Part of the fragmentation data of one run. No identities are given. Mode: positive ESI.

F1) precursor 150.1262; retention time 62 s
120.0785 14;
122.0245 19;
134.0964 87;
134.9418 16;
135.1047 100;
136.1069 48

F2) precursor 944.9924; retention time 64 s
107.9628 53;
355.0248 49;
435.0258 59;
671.8207 38;
678.3412 65;
757.1752 68;
790.8707 40;
863.8808 30;
944.9910 100

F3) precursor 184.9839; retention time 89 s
92.0575 17;
97.9700 45;
98.9648 40;
99.9702 41;
100.9304 15;
100.9544 17;
101.9512 100;
113.9683 17;
116.9492 21;
116.9714 36;
117.9836 24;
119.9616 29;
126.9721 16;
127.9734 13;
128.9592 15;
133.9791 19;
136.9742 11;
141.9543 16;
143.9602 17;
145.9778 14;
153.0219 16;
154.8987 9;
154.9433 13;
159.9701 21;
160.9028 11;
171.8968 10

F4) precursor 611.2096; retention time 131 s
107.9649 12;
317.0969 100;
317.6815 5;
318.0647 4;
318.1178 21;
319.1020 9;
337.2313 11;
356.8647 13;
408.0284 9;
428.9000 14;
432.9818 7;
441.5004 9;
442.8438 17;
454.8052 9;
462.8666 19;
462.9437 8;
482.0423 17;
498.8651 9;
503.1818 12;
532.0443 10;
583.8157 14

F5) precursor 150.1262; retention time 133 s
93.0686 14;
94.0696 11;
119.0724 12;
120.0798 13;
124.0109 14;
134.0969 56;
134.9533 12;
135.1021 100;
136.1057 12;
137.0747 4;
150.1236 7

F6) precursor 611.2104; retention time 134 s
158.9651 9;
210.0423 9;
250.0392 9;
315.1714 11;
317.0979 100;
317.1425 14;
318.0984 48;
318.3345 3;
319.0965 8;
320.2762 5;
323.8442 7;
326.0146 7;
359.1353 9;
376.4586 8;
411.8848 8;
415.3900 3;
416.9572 6;
420.3860 9;
433.9307 10;
474.7120 8;
590.8333 6

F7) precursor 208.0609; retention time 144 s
95.9902 17;
98.9768 21;
107.0481 100;
112.9933 21;
117.0204 15;
120.9561 13;
123.0289 16;
126.9716 16;
126.9911 18;
131.0037 19;
131.0812 19;
132.0582 21;
135.0412 13;
136.0003 20;
145.0059 15;
147.9831 13;
153.0126 14;
158.9626 19;
161.0289 20;
164.0054 14;
166.9984 19;
169.1088 18;
177.9748 18;
179.0076 16;
181.9877 15;
182.9367 16;
194.9941 16;
201.0013 16

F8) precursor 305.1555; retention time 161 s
100.9886 14;
124.9947 11;
130.9946 11;
145.0202 10;
153.0271 7;
154.9510 12;
166.0635 15;
172.9372 10;
175.1453 14;
192.9573 11;
192.9877 12;
198.0384 10;
213.9892 16;
218.9288 9;
226.9007 11;
229.0252 9;
243.9185 11;
250.9370 10;
252.8986 9;
255.7328 5;
258.9894 8;
262.9227 14;
263.9015 11;
268.8959 8;
305.1567 100

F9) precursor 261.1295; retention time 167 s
110.0614 5;
111.0134 13;
136.0792 18;
147.9540 19;
157.9705 11;
160.9258 10;
175.9548 16;
181.9904 9;
185.0450 9;
191.9440 12;
200.9279 12;
214.9334 17;
216.9221 8;
223.1034 13;
261.1274 100

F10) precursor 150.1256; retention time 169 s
94.0640 7;
106.0661 8;
108.0798 6;
116.9323 7;
118.0627 10;
119.0682 5;
120.0849 6;
121.0863 8;
122.0707 6;
123.0842 4;
124.0842 7;
134.0963 53;
134.9442 5;
135.1042 100;
135.1570 2;
136.1054 12;
150.1272 17

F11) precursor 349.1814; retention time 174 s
105.0731 7;
108.0539 9;
127.8860 4;
145.0132 9;
163.0283 10;
176.1029 7;
185.0073 10;
199.9026 8;
205.1421 8;
214.0010 11;
219.9904 8;
232.9211 6;
238.8694 7;
261.9350 5;
265.9540 7;
301.0731 4;
309.0365 6;
313.8447 5;
314.9987 6;
327.0472 4;
330.8951 3;
349.1830 100

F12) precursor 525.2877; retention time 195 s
144.9914 9;
177.0334 5;
183.0682 8;
218.9109 6;
259.0084 8;
295.1553 5;
301.1485 6;
318.9201 10;
341.1162 9;
344.9239 8;
354.9158 9;
357.1803 8;
375.8138 6;
386.8587 5;
388.3515 9;
392.9459 4;
411.1699 6;
424.8740 9;
429.9018 6;
431.8848 6;
448.1362 8;
451.9106 7;
469.0999 9;
477.7562 9;
517.8041 4;
519.3632 7;
523.1373 7;
525.2869 100

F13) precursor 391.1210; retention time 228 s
128.9841 7;
161.0620 8;
165.0441 7;
195.8790 8;
202.0089 8;
207.0477 7;
224.9291 7;
257.0930 15;
258.1004 20;
273.0388 7;
278.0645 9;
289.0872 8;
290.0740 43;
291.0762 11;
302.0652 9;
303.0542 9;
304.0934 11;
305.0564 24;
306.0679 7;
315.0535 10;
319.0742 7;
328.8845 7;
332.0875 36;
333.0891 14;
349.1075 8;
351.1239 10;
373.1059 10;
391.1226 100

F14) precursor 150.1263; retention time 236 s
69.0375 7;
94.0677 7;
95.0663 6;
105.0648 5;
106.0679 7;
107.0764 3;
108.0745 6;
115.0524 3;
118.0777 7;
119.0658 7;
120.0801 26;
120.1541 6;
121.0108 2;
122.0947 8;
132.0308 6;
134.0952 73;
134.1706 2;
134.9324 3;
135.1038 100;
135.1383 2;
136.0722 5;
136.1072 14;
137.1119 6;
148.1090 10;
150.1271 18

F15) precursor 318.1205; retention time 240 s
101.0425 7;
123.0088 7;
123.0729 9;
127.0566 7;
128.0613 9;
145.0056 7;
148.0821 10;
149.0111 8;
185.0150 7;
187.0263 7;
196.9780 8;
202.9639 9;
217.1827 13;
223.1537 11;
231.0884 11;
236.8889 10;
243.0827 11;
247.0843 18;
248.0920 10;
253.1958 9;
258.0610 7;
259.0853 100;
260.0892 34;
261.0943 8;
276.1066 12;
276.8446 7;
294.8304 8;
299.1140 10

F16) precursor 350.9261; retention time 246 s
119.0050 12;
128.0412 11;
131.0037 14;
137.0560 14;
152.9557 8;
159.0379 9;
161.0874 11;
169.0492 15;
181.0894 10;
213.0904 10;
221.0817 16;
239.1582 15;
253.1264 8;
263.0148 11;
264.8869 13;
268.9447 18;
269.9509 10;
274.0966 11;
275.9019 10;
287.8838 10;
290.9648 11;
292.9065 13;
299.8549 15;
300.8931 14;
305.0118 13;
312.9141 11;
316.0376 9;
349.1817 100

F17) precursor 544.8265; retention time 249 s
105.0711 14;
109.0275 100;
123.0048 15;
137.0210 17;
138.0272 14;
141.0529 35;
145.0516 15;
150.0288 14;
155.0358 17;
156.0371 16;
170.0550 24;
204.9797 14;
247.0589 19;
253.1522 16;
255.1829 15;
324.8914 14;
345.8715 15;
356.7805 14;
357.7794 15;
358.7728 34;
360.7708 26;
368.9746 22;
369.4217 16;
370.8809 15;
377.4561 15;
388.8467 14;
468.7866 22;
507.9886 17

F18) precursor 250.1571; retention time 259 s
97.9923 15;
106.9582 11;
119.0855 16;
127.0569 10;
131.0175 10;
131.0882 14;
136.0027 17;
145.0180 9;
155.9710 14;
157.0067 10;
169.0649 11;
181.0869 11;
182.1007 10;
193.0851 15;
194.1064 19;
195.0309 19;
196.1052 14;
197.9769 15;
205.1050 10;
207.1046 23;
220.1072 15;
222.1253 13;
230.8875 10;
232.1108 11;
235.1315 10;
236.1385 17;
248.1424 100;
250.1544 81

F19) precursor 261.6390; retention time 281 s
105.0669 90;
107.0817 76;
135.1130 79;
165.0701 76;
175.0796 75;
177.0416 100;
178.1290 75;
184.9450 96;
185.1291 94;
189.0900 83;
197.1153 82;
201.1228 72;
208.2321 73;
210.0454 87;
216.1169 73;
234.7867 86;
255.2113 83;
256.0227 92

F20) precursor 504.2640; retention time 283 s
102.0676 18;
111.0787 16;
193.9929 7;
195.2145 7;
200.9509 17;
205.9069 14;
209.0804 6;
224.1157 9;
225.0015 7;
242.1040 9;
251.1771 9;
265.1078 14;
269.0988 11;
284.9104 15;
293.1490 13;
367.2679 9;
387.4196 7;
396.7989 10;
404.8875 12;
428.8595 9;
433.9647 8;
435.2301 10;
481.0692 12;
483.1711 11;
486.2551 13;
487.1515 11;
502.4423 8;
504.2654 100

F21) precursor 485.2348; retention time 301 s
107.9626 6;
109.0613 6;
123.0396 5;
164.0764 5;
179.0247 7;
179.0460 5;
181.0756 5;
221.0447 6;
227.1101 5;
230.0800 5;
234.0029 5;
236.9316 6;
249.9470 4;
257.1185 8;
272.9474 5;
309.1684 6;
323.0847 4;
325.0982 7;
340.0616 6;
349.1610 7;
363.9062 4;
399.2048 12;
399.2431 4;
401.0944 5;
409.1378 5;
470.2854 5;
483.2960 8;
485.2336 100

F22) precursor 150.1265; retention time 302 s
91.0560 3;
93.0654 4;
104.0473 4;
105.0546 3;
106.0601 3;
107.0731 3;
108.0827 4;
115.0567 2;
117.0548 3;
117.0699 4;
119.0704 9;
120.0795 16;
121.0862 3;
121.1071 1;
122.0969 4;
134.0949 45;
135.1026 100;
135.1333 5;
136.1057 19;
150.1253 30

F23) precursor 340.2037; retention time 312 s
105.0666 27;
110.9734 13;
111.0447 13;
119.0852 13;
121.0675 12;
130.0327 15;
130.0863 100;
134.1128 14;
135.0802 18;
149.0548 11;
150.1234 12;
162.0079 7;
171.0264 16;
177.0571 10;
181.0837 11;
212.9449 14;
213.1221 11;
215.0644 9;
222.9188 16;
227.0412 10;
242.8872 10;
267.1685 14;
276.8511 10;
281.1260 8;
283.1150 13;
285.0673 8;
310.9207 10;
315.0826 14

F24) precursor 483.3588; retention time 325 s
95.0840 17;
137.0936 21;
143.0691 18;
147.1155 14;
153.0693 13;
175.1509 14;
197.1947 28;
211.0737 17;
223.0445 18;
251.1456 20;
255.0591 16;
262.9248 21;
277.2265 14;
281.2585 100;
282.2639 32;
283.2661 14;
284.9172 17;
315.8013 14;
330.8159 15;
339.1865 19;
341.2018 19;
364.0028 16;
367.2721 16;
380.1562 18;
451.3411 84;
453.3460 31;
455.2222 17;
481.2613 17

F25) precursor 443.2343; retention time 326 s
107.9733 9;
125.0215 14;
131.0677 13;
158.9503 10;
162.0033 19;
175.1323 12;
177.0072 26;
183.0284 21;
206.1038 14;
217.0982 16;
229.0796 17;
241.0459 14;
294.1173 16;
322.8068 14;
339.0688 11;
339.1018 12;
345.1500 10;
363.1144 13;
369.9652 10;
371.8548 15;
373.1916 9;
381.1109 14;
399.1649 18;
400.1795 11;
407.0971 15;
423.1863 14;
441.2207 10;
443.2322 100

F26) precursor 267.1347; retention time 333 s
95.0879 17;
105.0650 29;
115.0571 33;
116.0753 18;
117.0723 35;
127.0573 17;
129.0637 15;
141.0665 17;
142.0782 24;
152.0633 28;
153.0703 30;
157.0966 17;
165.0712 46;
166.0738 28;
167.0846 28;
176.9783 15;
177.0701 16;
178.0761 100;
179.0804 36;
179.9053 15;
181.0948 17;
185.0427 15;
189.0711 16;
190.0768 29;
191.0836 14;
192.0907 18;
194.0956 17;
195.0728 17

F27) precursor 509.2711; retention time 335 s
137.0164 9;
156.0230 8;
158.9601 12;
168.1371 8;
172.0564 10;
174.8794 9;
226.8947 8;
235.0672 8;
235.0946 8;
260.0699 9;
265.1819 8;
277.1497 9;
277.1729 8;
279.0847 8;
280.9897 9;
281.0732 7;
287.1819 15;
293.1758 7;
304.9702 8;
334.1320 12;
339.2335 10;
341.0283 7;
363.1937 9;
377.7959 8;
389.2269 8;
465.1731 8;
466.1179 9;
509.2719 100

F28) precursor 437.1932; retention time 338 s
115.0887 8;
123.0818 6;
135.0712 4;
139.0741 5;
157.0588 7;
165.0724 6;
171.0111 4;
199.0591 5;
201.1254 5;
206.0007 4;
227.0506 5;
251.0441 4;
285.8748 6;
293.0530 5;
301.2004 7;
303.1343 7;
308.2075 9;
311.1458 5;
331.1409 6;
334.8708 5;
339.0794 5;
347.0638 5;
347.2195 5;
354.0767 6;
361.2354 5;
369.1537 5;
422.4860 6;
437.1912 100

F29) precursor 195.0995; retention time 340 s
64.9127 17;
93.0339 13;
95.0486 35;
107.0053 17;
115.0523 11;
120.9253 5;
121.0269 100;
121.0697 8;
121.1530 9;
121.9187 7;
122.0320 35;
123.0861 13;
138.9519 16;
139.0316 12;
145.0176 12;
149.0570 18;
151.0661 14;
165.0237 17;
169.0490 15;
169.0671 4;
171.0083 16

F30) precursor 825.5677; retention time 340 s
158.9621 12;
292.9198 14;
318.9024 14;
347.9018 18;
409.2187 15;
410.2540 12;
413.2667 12;
414.2869 12;
437.1934 16;
438.1940 17;
453.1635 14;
467.0630 13;
474.0611 16;
490.9481 13;
495.0445 16;
509.2573 16;
515.8582 19;
636.7935 15;
637.3361 14;
648.3411 21;
654.9915 13;
693.8120 23;
697.1763 14;
753.4276 14;
761.2586 13;
768.7457 13;
817.8317 19;
825.5626 100

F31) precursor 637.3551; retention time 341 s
135.0066 16;
143.0856 11;
159.9656 14;
163.0792 16;
226.9430 13;
251.1265 11;
324.9738 15;
331.1342 15;
346.0566 11;
354.2832 13;
364.8574 13;
365.1024 81;
366.1070 30;
367.1087 12;
368.1051 15;
394.2299 16;
410.0093 14;
426.8340 11;
437.1979 12;
438.1922 13;
439.1999 11;
455.8293 11;
459.0728 12;
548.3126 12;
555.0438 10;
560.9957 14;
619.3687 10;
637.3574 100

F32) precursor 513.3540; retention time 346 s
90.9763 15;
95.0799 13;
115.0205 18;
147.0791 18;
181.0788 16;
200.9534 15;
201.0408 15;
229.1517 25;
232.9331 20;
251.0726 20;
271.1066 23;
272.1333 17;
283.1893 19;
294.1171 19;
330.2400 14;
335.8696 14;
351.0127 14;
355.1562 16;
409.0544 15;
410.8516 16;
429.2656 27;
440.3597 13;
454.1774 15;
458.2498 16;
463.1751 14;
495.3199 18;
511.3244 17;
513.3558 100

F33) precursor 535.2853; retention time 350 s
151.0786 13;
157.0189 11;
171.1438 11;
189.0543 10;
230.9265 13;
234.8627 14;
255.1284 14;
259.0566 17;
271.0999 13;
277.1828 12;
278.1346 13;
279.2309 16;
284.1478 15;
287.9007 12;
308.8507 13;
333.0668 12;
348.1881 12;
367.1256 12;
372.8375 11;
410.1860 12;
431.2607 12;
434.1586 13;
444.1472 16;
449.9499 11;
453.1683 11;
460.2199 17;
504.3073 16;
535.2797 100

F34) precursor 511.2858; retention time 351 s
123.0423 13;
159.1135 13;
161.1332 11;
168.9331 12;
203.0468 12;
214.9134 14;
227.0840 13;
267.1889 10;
267.9181 10;
291.8963 14;
308.9282 15;
309.9504 12;
312.9077 12;
321.2534 13;
329.1996 11;
381.1772 11;
397.0525 10;
406.2300 10;
411.9500 19;
412.1157 11;
431.3400 16;
432.2084 10;
440.8406 11;
482.3358 11;
490.2443 12;
493.3072 10;
508.2982 22;
511.2839 100

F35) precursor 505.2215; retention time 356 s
169.0445 9;
178.0895 11;
181.0792 10;
191.0770 9;
198.9754 13;
223.0922 9;
226.8894 11;
237.1105 8;
268.9293 8;
271.0909 10;
272.8567 9;
279.1553 10;
288.0606 31;
299.0981 9;
300.0614 20;
301.0672 100;
301.1565 8;
302.0704 15;
303.0660 11;
309.1455 9;
318.0798 9;
325.0353 8;
360.0346 12;
360.0761 12;
360.1082 16;
362.0956 8;
402.0376 9;
503.2010 8

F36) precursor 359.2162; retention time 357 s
90.9783 14;
123.1173 13;
158.9603 19;
177.0893 11;
221.0868 18;
235.2444 12;
237.0672 19;
246.9211 14;
248.1016 16;
251.0854 13;
256.8769 12;
263.0797 13;
284.9068 15;
287.0540 17;
288.9184 17;
289.1552 6;
297.0565 13;
319.1520 17;
323.0822 10;
332.7476 21;
341.2124 11;
357.2023 14;
357.2562 17;
359.2188 100

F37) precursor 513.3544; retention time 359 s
94.0737 2;
108.0520 2;
127.1064 3;
158.9628 2;
171.1234 3;
220.9274 3;
226.1524 2;
237.0675 2;
257.9725 3;
265.0366 2;
267.0395 2;
276.0547 3;
288.9052 2;
289.0575 2;
305.1829 3;
306.1119 3;
309.0369 3;
324.9706 3;
335.1484 2;
381.2047 2;
411.1631 4;
422.7898 2;
425.3098 3;
436.8552 3;
486.2604 2;
495.3386 2;
511.2700 2;
513.3575 100

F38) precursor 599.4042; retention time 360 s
125.0951 30;
140.9607 34;
146.1035 30;
155.1124 29;
159.1161 33;
165.0930 29;
175.1123 29;
181.1246 29;
191.1411 29;
195.1412 42;
207.1311 33;
221.1502 67;
225.1275 34;
225.1718 29;
233.1480 57;
259.2399 29;
269.1446 29;
281.1890 31;
287.1961 53;
386.8689 31;
406.2825 29;
507.3427 79;
510.3557 31;
514.3491 35;
571.3146 37;
596.2917 100;
597.2969 61;
599.4111 61

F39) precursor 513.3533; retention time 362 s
107.9691 9;
145.0995 10;
149.1330 10;
153.0863 8;
161.0927 8;
164.1508 7;
179.0599 8;
198.0693 7;
238.9524 6;
243.2229 6;
249.1780 6;
261.2204 7;
263.1313 8;
263.1539 9;
265.2145 8;
278.1415 7;
313.1857 8;
334.8129 7;
343.1267 7;
350.9085 8;
375.0855 8;
379.1851 6;
379.8919 6;
383.0638 7;
385.1389 7;
421.3010 6;
497.2222 7;
513.3563 100

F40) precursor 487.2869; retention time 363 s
126.0606 16;
147.1105 22;
149.0990 18;
158.0482 23;
195.9394 16;
205.1563 18;
216.0058 14;
220.9389 19;
239.1185 18;
252.1303 14;
259.0697 15;
267.0717 14;
274.1234 12;
282.1856 16;
288.1915 14;
301.0730 13;
307.8934 16;
317.2031 12;
321.0320 22;
332.9364 16;
356.2112 23;
395.2500 17;
397.2784 12;
403.2429 13;
405.2356 24;
445.2725 12;
485.3079 13;
487.2846 100

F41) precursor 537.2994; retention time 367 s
98.0366 16;
107.9628 18;
119.0788 18;
153.0443 19;
154.0603 20;
164.0665 19;
167.0729 18;
169.0388 16;
173.0130 16;
191.0268 16;
240.0948 24;
243.1171 30;
257.1924 16;
262.9276 14;
267.9176 28;
292.0964 15;
324.9266 19;
345.1938 16;
347.2236 18;
369.1880 14;
387.2464 15;
423.1324 18;
427.0799 21;
441.8139 15;
494.8103 18;
516.2023 16;
535.2208 17;
537.3021 100

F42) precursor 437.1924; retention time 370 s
161.1361 10;
171.0612 14;
171.1107 11;
172.0988 8;
172.9771 14;
173.0779 100;
179.1003 9;
182.9347 11;
188.9155 10;
194.9314 10;
213.9899 9;
235.0405 11;
247.0375 12;
250.9852 8;
261.1407 8;
267.2090 9;
275.0112 11;
287.1189 11;
289.1594 12;
290.1552 9;
296.9304 9;
305.1416 8;
309.1667 9;
316.9842 9;
325.2007 9;
334.8830 11;
374.1775 10;
435.2392 8

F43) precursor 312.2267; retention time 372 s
98.9841 100;
99.0624 5;
100.9910 13;
107.9715 18;
123.0824 15;
129.0707 13;
147.0844 13;
149.0095 11;
151.1061 11;
155.9416 7;
168.0809 5;
169.1017 11;
170.9207 12;
175.0327 12;
179.0738 11;
186.9212 12;
199.9172 12;
200.1987 9;
212.9606 16;
214.9285 11;
215.8836 7;
224.9273 9;
228.0669 15;
236.8779 15;
237.1295 13;
285.9332 13;
298.1492 15

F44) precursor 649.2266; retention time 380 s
176.0659 13;
184.0773 12;
226.1252 16;
226.9519 12;
233.1004 14;
240.2432 15;
271.9858 16;
272.1762 16;
288.8677 16;
289.1553 12;
305.2173 12;
325.1137 12;
325.1460 12;
331.1776 17;
345.1278 14;
357.1418 12;
362.1821 12;
389.9344 13;
395.0681 13;
400.1437 16;
448.2761 15;
459.1794 13;
464.8389 13;
503.1631 27;
504.1694 22;
600.1879 12;
612.2962 13;
649.2281 100

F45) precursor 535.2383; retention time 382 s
101.0546 11;
107.9669 8;
171.0163 10;
194.9294 9;
221.9693 8;
230.1378 9;
291.0803 9;
291.7598 9;
301.2177 9;
316.0694 9;
318.0717 20;
319.0758 9;
319.7670 9;
330.0878 9;
330.9236 9;
331.0675 8;
347.2158 8;
375.0889 10;
376.8486 11;
390.1153 100;
391.1122 16;
393.1157 9;
393.1867 8;
499.2428 10;
518.3162 8;
533.2728 8;
533.3004 9;
533.3711 9

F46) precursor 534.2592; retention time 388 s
118.0302 6;
148.9240 5;
191.1453 6;
201.0578 6;
208.0684 5;
218.9082 4;
249.1432 5;
262.9246 5;
263.1408 6;
264.9130 6;
274.1001 6;
276.9146 4;
278.2077 4;
306.2646 5;
317.1497 6;
347.1233 4;
438.2599 8;
464.2465 4;
474.2303 13;
477.3522 6;
480.2874 5;
500.3065 5;
516.2488 9;
517.2387 5;
519.2458 4;
524.8388 5;
532.5403 4;
534.2585 100

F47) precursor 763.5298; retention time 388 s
107.9670 10;
115.0354 9;
134.9996 12;
167.0781 10;
200.9467 12;
216.9192 12;
226.9518 23;
243.2383 10;
257.1479 10;
305.2101 7;
353.9121 31;
363.2393 8;
380.0430 10;
391.1927 7;
393.2817 7;
414.8954 12;
456.8279 9;
462.2504 8;
493.1431 11;
503.1908 9;
535.8062 11;
538.9988 11;
624.8034 12;
631.3873 8;
699.2968 11;
707.3404 8;
745.1213 9;
763.5334 100

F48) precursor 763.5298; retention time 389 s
200.9539 10;
226.9584 14;
240.8919 10;
243.9410 9;
279.1055 8;
288.9156 11;
289.9449 13;
291.1866 11;
307.1856 11;
311.9197 8;
337.1959 12;
351.2225 10;
359.0535 13;
360.8962 8;
407.1900 12;
424.8798 10;
429.1239 16;
430.9109 9;
492.1108 11;
553.1147 13;
562.2938 9;
600.8460 14;
646.8046 11;
658.1869 9;
743.0984 9;
760.3793 11;
761.5102 8;
763.5320 100

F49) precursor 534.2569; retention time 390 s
104.9652 8;
161.0501 11;
178.0869 8;
204.9602 9;
227.1743 8;
253.1432 10;
258.8878 9;
267.1178 10;
289.1593 8;
300.9632 10;
337.2653 11;
342.7516 12;
353.1385 11;
367.0434 10;
391.1151 9;
392.7384 13;
423.8098 8;
474.2444 10;
475.2297 8;
476.2411 8;
495.3214 9;
499.4270 10;
514.2346 12;
516.2542 9;
526.2274 12;
532.3398 10;
532.3858 10;
534.2607 100

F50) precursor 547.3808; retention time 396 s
99.0819 22;
108.0415 18;
159.1159 14;
162.9420 16;
192.9409 16;
200.9535 15;
216.0263 14;
220.9449 20;
221.0543 19;
275.9023 12;
278.1714 21;
312.9568 19;
315.1436 16;
324.8805 13;
331.1559 15;
365.1382 14;
367.9392 21;
384.0344 20;
399.2405 13;
414.9161 13;
423.0963 19;
459.2348 16;
469.3121 13;
483.3371 11;
503.2672 12;
526.0802 17;
544.7346 14;
547.3815 100

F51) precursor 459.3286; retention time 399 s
107.9670 14;
143.1307 25;
158.0781 20;
159.0905 23;
161.0471 16;
161.9829 19;
184.0987 15;
225.1235 16;
253.0411 13;
256.9070 12;
285.2191 20;
291.2231 13;
293.2303 18;
300.2342 16;
307.1533 22;
313.1749 20;
341.1276 15;
342.0876 16;
343.2113 12;
357.1693 13;
385.2089 13;
396.1562 17;
399.1447 20;
399.2321 15;
403.3025 19;
436.0975 13;
438.2572 20;
459.3257 100

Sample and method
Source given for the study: Scleractinia
Instrument: maXis
Preparation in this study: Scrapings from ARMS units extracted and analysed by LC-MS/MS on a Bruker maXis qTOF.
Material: ARMS unit scrapings
Method: maXis qTOF LC-MS
Setting: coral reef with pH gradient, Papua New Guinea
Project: Papua New Guinea pH gradient ARMS
Keywords: marine, coral, ARMS
Accession: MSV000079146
